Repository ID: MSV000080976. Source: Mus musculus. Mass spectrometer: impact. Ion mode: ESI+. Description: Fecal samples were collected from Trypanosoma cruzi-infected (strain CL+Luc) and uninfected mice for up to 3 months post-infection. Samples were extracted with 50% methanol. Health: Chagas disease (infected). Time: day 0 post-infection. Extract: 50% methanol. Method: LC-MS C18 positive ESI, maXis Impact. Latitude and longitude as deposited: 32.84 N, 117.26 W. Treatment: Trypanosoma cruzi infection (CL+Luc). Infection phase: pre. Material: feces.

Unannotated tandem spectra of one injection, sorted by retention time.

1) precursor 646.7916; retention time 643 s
117.095 (754); 389.251 (792); 409.270 (605); 438.290 (592); 447.294 (1000); 467.311 (549); 496.332 (507); 505.335 (792); 563.376 (855); 621.417 (802)

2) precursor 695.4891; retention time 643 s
117.095 (1000); 157.126 (595); 175.135 (736); 409.273 (597); 447.294 (962); 477.305 (617); 505.333 (660); 593.389 (606); 621.418 (970); 679.463 (713)

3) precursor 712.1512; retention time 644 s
117.095 (113); 389.253 (79); 409.267 (87); 446.287 (99); 447.292 (92); 475.307 (77); 505.335 (83); 621.418 (88); 679.460 (84); 712.153 (1000)

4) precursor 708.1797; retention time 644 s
117.095 (1000); 175.136 (712); 389.253 (668); 417.264 (683); 446.289 (721); 447.292 (839); 505.335 (735); 563.374 (607); 679.461 (640); 706.478 (792)

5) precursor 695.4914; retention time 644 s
117.095 (1000); 389.253 (734); 424.274 (565); 447.296 (724); 453.295 (699); 477.304 (626); 505.336 (692); 563.378 (822); 621.419 (549); 651.431 (591)

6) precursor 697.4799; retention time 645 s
117.095 (109); 409.267 (95); 424.278 (99); 438.289 (85); 447.294 (95); 453.297 (92); 496.333 (78); 505.336 (88); 621.417 (80); 697.477 (1000)

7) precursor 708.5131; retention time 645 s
117.095 (901); 175.136 (770); 409.268 (694); 447.295 (912); 563.379 (714); 621.423 (770); 679.460 (883); 706.137 (1000); 706.479 (875); 706.807 (712)

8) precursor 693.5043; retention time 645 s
117.095 (934); 175.136 (811); 389.252 (647); 424.274 (761); 447.296 (1000); 453.295 (835); 477.307 (626); 505.336 (667); 621.418 (777); 679.460 (764)

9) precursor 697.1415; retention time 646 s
117.095 (65); 409.270 (55); 419.261 (57); 447.293 (59); 453.293 (61); 505.335 (59); 563.376 (55); 621.419 (64); 679.459 (73); 697.141 (1000)

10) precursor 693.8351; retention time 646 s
117.095 (1000); 175.135 (653); 389.253 (819); 409.270 (575); 438.290 (592); 447.293 (545); 453.298 (561); 482.315 (539); 505.333 (691); 679.461 (729)

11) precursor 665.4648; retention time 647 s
117.096 (148); 175.136 (112); 467.307 (127); 648.105 (110); 662.452 (113); 662.704 (132); 662.783 (747); 663.117 (1000); 663.455 (707); 663.787 (195)

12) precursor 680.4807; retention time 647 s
447.291 (252); 467.310 (250); 677.406 (480); 677.460 (907); 677.710 (1000); 677.802 (249); 677.958 (850); 678.209 (575); 678.457 (636); 678.703 (396)
